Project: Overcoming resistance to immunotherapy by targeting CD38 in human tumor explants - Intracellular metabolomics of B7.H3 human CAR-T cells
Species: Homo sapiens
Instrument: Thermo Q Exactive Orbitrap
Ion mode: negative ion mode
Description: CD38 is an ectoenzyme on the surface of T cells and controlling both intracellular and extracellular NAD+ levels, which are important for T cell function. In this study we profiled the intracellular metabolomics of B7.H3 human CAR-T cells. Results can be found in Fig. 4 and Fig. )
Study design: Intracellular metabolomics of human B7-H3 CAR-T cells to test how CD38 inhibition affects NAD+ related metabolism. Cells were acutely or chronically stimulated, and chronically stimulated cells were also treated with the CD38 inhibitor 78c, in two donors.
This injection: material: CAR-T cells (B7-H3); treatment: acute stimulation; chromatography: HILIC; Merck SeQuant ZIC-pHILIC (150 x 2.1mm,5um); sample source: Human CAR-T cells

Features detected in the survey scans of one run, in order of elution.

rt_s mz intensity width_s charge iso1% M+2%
453 218.038 1.6e5 7 - - -
453 230.030 1.5e5 10 - - -
454 461.074 7.1e5 22 1 19 -
454 125.024 2.5e5 74 - - -
454 202.048 2.2e5 10 - - -
454 252.068 1.7e5 13 - - -
454 520.989 1.6e5 21 - - -
456 189.090 7.6e5 13 - - -
456 154.947 6.9e5 74 - - -
456 212.075 5.9e5 14 - - -
456 442.016 3.6e5 20 - - -
456 530.119 2.9e5 13 - - -
457 531.115 1.3e6 12 1 24 -
457 185.056 5.8e5 19 - - -
457 169.014 5.6e5 28 - - -
457 153.019 5.4e5 27 - - -
457 364.038 5.1e5 19 - - -
457 453.088 4.3e5 19 1 25 -
457 209.030 4.1e5 52 - - -
457 469.083 2.7e5 17 - - -
457 225.040 2.2e5 43 - - -
457 276.072 1.8e5 44 - - -
457 139.003 1.7e5 39 - - -
457 164.083 1.7e5 19 - - -
458 301.067 5.8e5 17 1 16 23
458 369.074 5.0e5 8 1 26 -
458 260.054 4.7e5 19 - - -
458 139.051 3.7e5 54 - - -
458 183.029 3.2e5 54 - - -
458 291.072 2.9e5 16 - - -
458 419.063 2.4e5 14 - - -
458 391.069 2.2e5 10 - - -
458 487.093 1.8e5 21 - - -
458 388.051 1.7e5 9 - - -
458 420.144 1.6e5 24 - - -
459 374.077 1.3e6 12 - - -
459 304.980 8.6e5 12 - - -
459 476.104 3.8e5 10 - - -
460 207.996 4.4e5 13 - - -
460 303.984 2.3e5 13 - - -
460 297.046 2.1e5 13 - - -
460 187.072 1.7e5 14 - - -
460 131.015 1.6e5 9 - - -
460 158.046 1.6e5 46 - - -
461 142.014 1.3e6 24 - - -
461 406.062 9.5e5 15 1 24 -
461 302.051 4.9e5 17 - - -
461 232.050 4.0e5 9 - - -
461 388.000 2.2e5 16 - - -
461 253.001 2.0e5 9 - - -
461 277.037 1.7e5 13 - - -
461 476.085 1.5e5 17 - - -
463 215.067 9.4e5 17 - - -
463 206.030 7.8e5 22 - - -
463 305.032 7.7e5 13 1 12 -
463 278.068 7.5e5 10 1 14 -
463 170.046 6.6e5 16 - - -
463 328.048 4.6e5 9 - - -
463 285.973 4.5e5 13 - - -
463 429.078 4.2e5 12 - - -
463 364.947 2.8e5 13 - - -
463 352.088 2.7e5 59 - - -
463 320.043 2.3e5 13 - - -
463 304.036 2.1e5 12 - - -
463 404.046 2.0e5 14 - - -
463 174.954 1.7e5 70 - - -
464 249.042 2.5e5 14 - - -
464 277.072 2.0e5 9 - - -
464 254.034 2.0e5 14 - - -
464 287.969 1.5e5 13 - - -
465 143.072 4.6e5 31 - - -
465 345.082 2.4e5 17 - - -
465 303.052 2.2e5 14 - - -
465 291.083 2.1e5 30 - - -
465 283.057 1.9e5 23 - - -
465 204.087 1.9e5 17 - - -
465 322.058 1.7e5 15 - - -
465 474.087 1.6e5 13 - - -
467 304.047 6.3e5 9 - - -
467 387.057 3.7e5 30 - - -
467 390.981 3.6e5 54 - - -
467 122.975 2.2e5 43 - - -
467 197.009 2.1e5 51 - - -
468 286.056 1.3e6 14 - - -
468 231.062 6.2e5 31 - - -
468 235.045 5.7e5 17 - - -
468 439.089 5.4e5 17 1 16 -
468 248.077 4.7e5 46 - - -
468 405.078 3.7e5 10 - - -
468 313.004 2.1e5 43 - - -
468 390.048 1.9e5 39 - - -
468 337.004 1.7e5 13 - - -
468 460.090 1.5e5 13 - - -
468 229.046 1.5e5 22 - - -
468 438.093 1.5e5 19 - - -
469 162.040 6.4e5 31 - - -
469 189.004 6.0e5 49 - - -
469 222.098 3.4e5 12 - - -
469 127.999 3.3e5 50 - - -
469 194.905 2.8e5 22 - - -
